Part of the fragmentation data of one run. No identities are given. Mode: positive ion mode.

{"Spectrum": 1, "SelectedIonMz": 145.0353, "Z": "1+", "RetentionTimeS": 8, "x": [84.9599, 122.0193, 102.9703, 121.9663, 120.9810, 99.0441, 97.0077, 62.9295, 56.9653, 85.9632, 71.0495, 98.0964], "I": [100, 46, 24, 20, 12, 8, 3, 3, 3, 2, 2, 2]}

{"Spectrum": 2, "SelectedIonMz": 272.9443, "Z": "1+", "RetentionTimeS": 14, "x": [90.9767, 214.0064, 183.1130, 204.9574, 213.1243, 205.0561, 123.0921, 206.0454, 201.1235, 135.9775, 104.9922, 215.0096, 203.9312], "I": [100, 32, 16, 8, 6, 5, 5, 5, 3, 3, 3, 3, 2]}

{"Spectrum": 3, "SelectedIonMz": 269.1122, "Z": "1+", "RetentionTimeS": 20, "x": [137.0460, 136.0620, 110.0714, 269.1122, 197.0559, 84.0810, 138.0488, 156.0770], "I": [100, 44, 17, 4, 3, 3, 3, 2]}

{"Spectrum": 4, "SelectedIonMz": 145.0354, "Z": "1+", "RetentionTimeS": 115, "x": [84.9599, 122.0193, 102.9704, 120.9809, 99.0441, 121.9663, 97.0077, 86.0965, 56.9653, 71.0494, 100.1121, 98.0965, 98.0603, 85.9633, 127.0393], "I": [100, 69, 25, 12, 9, 8, 6, 4, 4, 3, 3, 2, 2, 2, 2]}

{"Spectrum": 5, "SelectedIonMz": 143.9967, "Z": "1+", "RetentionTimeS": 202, "x": [79.0181, 84.9599, 88.0233, 122.0194, 121.9663, 102.9704, 70.0129, 56.9653, 120.9809, 120.0238, 62.9296, 97.0286, 97.0078, 98.0965, 98.0602, 99.0439], "I": [100, 69, 61, 25, 21, 19, 12, 10, 8, 6, 3, 3, 3, 3, 3, 2]}

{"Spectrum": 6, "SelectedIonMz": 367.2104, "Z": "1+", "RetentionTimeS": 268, "x": [367.2094, 95.0858, 74.0715, 93.0699, 86.0968, 109.1016, 123.1171, 161.1315, 349.2007, 173.1326, 81.0704, 121.1011, 133.1006, 95.0491, 129.0695, 63.8961, 55.9122, 63.9456], "I": [100, 2, 2, 2, 2, 2, 1, 1, 1, 1, 1, 1, 1, 1, 1, 1, 1, 1]}

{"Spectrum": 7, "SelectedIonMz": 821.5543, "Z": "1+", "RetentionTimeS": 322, "x": [413.2664, 431.2779, 414.2698], "I": [100, 18, 11]}

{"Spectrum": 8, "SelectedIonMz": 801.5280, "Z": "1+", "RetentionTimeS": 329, "x": [411.2502, 413.2668, 412.2550, 414.2721, 529.4965, 417.2011, 448.0227, 315.3700], "I": [100, 85, 26, 6, 3, 3, 3, 3]}

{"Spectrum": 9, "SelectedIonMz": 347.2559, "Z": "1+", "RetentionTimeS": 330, "x": [347.2567, 81.0700, 80.9481, 173.1177, 109.1011, 95.0855, 165.0919, 91.9303, 67.0548, 121.1009, 205.8302, 185.1020, 115.8586, 88.0924, 52.9626, 50.9652], "I": [100, 14, 11, 10, 9, 8, 8, 8, 8, 7, 6, 6, 5, 5, 4, 4]}

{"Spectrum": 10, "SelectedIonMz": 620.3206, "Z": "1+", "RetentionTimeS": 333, "x": [230.0423, 413.2659, 620.3185, 148.0044, 575.3408, 286.7653, 140.9372, 518.3492, 97.8711, 93.0699], "I": [100, 16, 15, 14, 4, 3, 3, 3, 3, 3]}

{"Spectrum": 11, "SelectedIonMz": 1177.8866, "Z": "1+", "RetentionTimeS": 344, "x": [357.2792, 339.2690, 358.2823, 375.2881, 215.1797, 321.2580, 181.1226, 195.1379, 149.1326, 161.1330, 221.1537, 147.1168, 247.1691, 243.2104], "I": [100, 14, 11, 6, 6, 5, 3, 3, 2, 2, 2, 2, 2, 2]}

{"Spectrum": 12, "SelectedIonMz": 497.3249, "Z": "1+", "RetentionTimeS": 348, "x": [497.3239, 184.0740, 126.0219, 109.1018, 140.0696, 329.2911, 104.1069, 365.2193, 95.0859, 299.0878, 116.1348, 74.9358], "I": [100, 11, 11, 9, 8, 7, 6, 6, 6, 6, 6, 5]}

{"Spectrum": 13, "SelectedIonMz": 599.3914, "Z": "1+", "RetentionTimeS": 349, "x": [192.0659, 599.3936, 146.0602, 174.0558, 355.2638, 162.0558, 208.0605, 387.8649, 140.0691, 395.8161, 160.2049, 72.0271, 59.0804], "I": [100, 77, 64, 53, 28, 10, 9, 7, 7, 7, 6, 6, 6]}

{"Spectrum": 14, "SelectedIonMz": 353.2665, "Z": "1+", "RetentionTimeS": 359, "x": [353.2675, 103.0755, 90.9769, 80.9481, 285.3459, 114.0871, 105.9065], "I": [100, 21, 6, 5, 4, 4, 3]}

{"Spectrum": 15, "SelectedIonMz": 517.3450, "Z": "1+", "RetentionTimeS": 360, "x": [517.3476, 81.0701, 449.2548, 279.2315, 140.0687, 95.0856, 109.1010, 165.0919, 284.8406, 239.7879, 149.0969, 139.1113, 143.9595, 66.9024, 75.0814, 51.9614], "I": [100, 8, 8, 7, 7, 6, 6, 5, 5, 4, 4, 4, 4, 4, 3, 3]}

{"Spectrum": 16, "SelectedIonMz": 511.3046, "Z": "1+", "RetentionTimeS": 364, "x": [511.3002, 493.2932, 87.1173, 195.1976], "I": [100, 31, 7, 6]}

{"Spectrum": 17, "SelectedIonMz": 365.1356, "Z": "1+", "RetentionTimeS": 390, "x": [365.1360, 90.9765, 70.0654, 73.9947], "I": [100, 10, 6, 5]}

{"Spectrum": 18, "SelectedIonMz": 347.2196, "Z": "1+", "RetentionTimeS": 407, "x": [347.2192, 90.9768, 80.9482, 214.8298, 91.8592, 76.0031], "I": [100, 52, 44, 8, 7, 6]}

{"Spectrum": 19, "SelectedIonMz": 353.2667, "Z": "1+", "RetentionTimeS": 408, "x": [353.2673, 90.9771, 103.0752, 80.9480, 143.0077, 136.8331, 129.1382, 186.8511, 51.8982], "I": [100, 16, 11, 9, 8, 7, 7, 7, 5]}

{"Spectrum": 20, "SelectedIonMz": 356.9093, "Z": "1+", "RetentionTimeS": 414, "x": [90.9767, 220.9351, 288.9216, 158.9650, 132.9151, 147.8511], "I": [100, 52, 15, 3, 3, 2]}

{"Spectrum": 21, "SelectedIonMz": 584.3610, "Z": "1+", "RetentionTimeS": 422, "x": [561.3455, 543.3394, 562.3482, 74.1057, 584.3628, 107.1044, 121.0305, 90.9768], "I": [100, 13, 11, 7, 6, 6, 6, 6]}

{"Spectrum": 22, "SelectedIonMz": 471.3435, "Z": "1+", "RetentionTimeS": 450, "x": [471.3435, 321.2766, 456.2737, 322.2793, 213.0886, 90.9765, 370.6513, 407.3661, 184.8904, 155.8999, 206.8233], "I": [100, 26, 10, 10, 2, 2, 2, 1, 1, 1, 1]}

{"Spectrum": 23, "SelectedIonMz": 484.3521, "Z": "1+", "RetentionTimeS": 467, "x": [484.3530, 321.2766, 188.3399, 63.8406, 75.5912, 59.7132, 51.5072, 50.2359, 63.7719], "I": [100, 55, 7, 6, 6, 6, 5, 5, 5]}

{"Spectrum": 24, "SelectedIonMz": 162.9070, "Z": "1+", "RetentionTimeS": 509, "x": [57.0520, 51.0046], "I": [100, 78]}

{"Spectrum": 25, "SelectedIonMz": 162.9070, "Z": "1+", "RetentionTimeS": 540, "x": [122.0720, 78.9748], "I": [100, 52]}

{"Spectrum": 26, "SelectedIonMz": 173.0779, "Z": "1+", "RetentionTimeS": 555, "x": [173.0811, 130.0617, 100.1120, 128.1434, 69.0476, 61.0447, 144.9607, 126.0434, 127.0842, 126.9365], "I": [100, 10, 9, 6, 5, 5, 4, 4, 4, 4]}
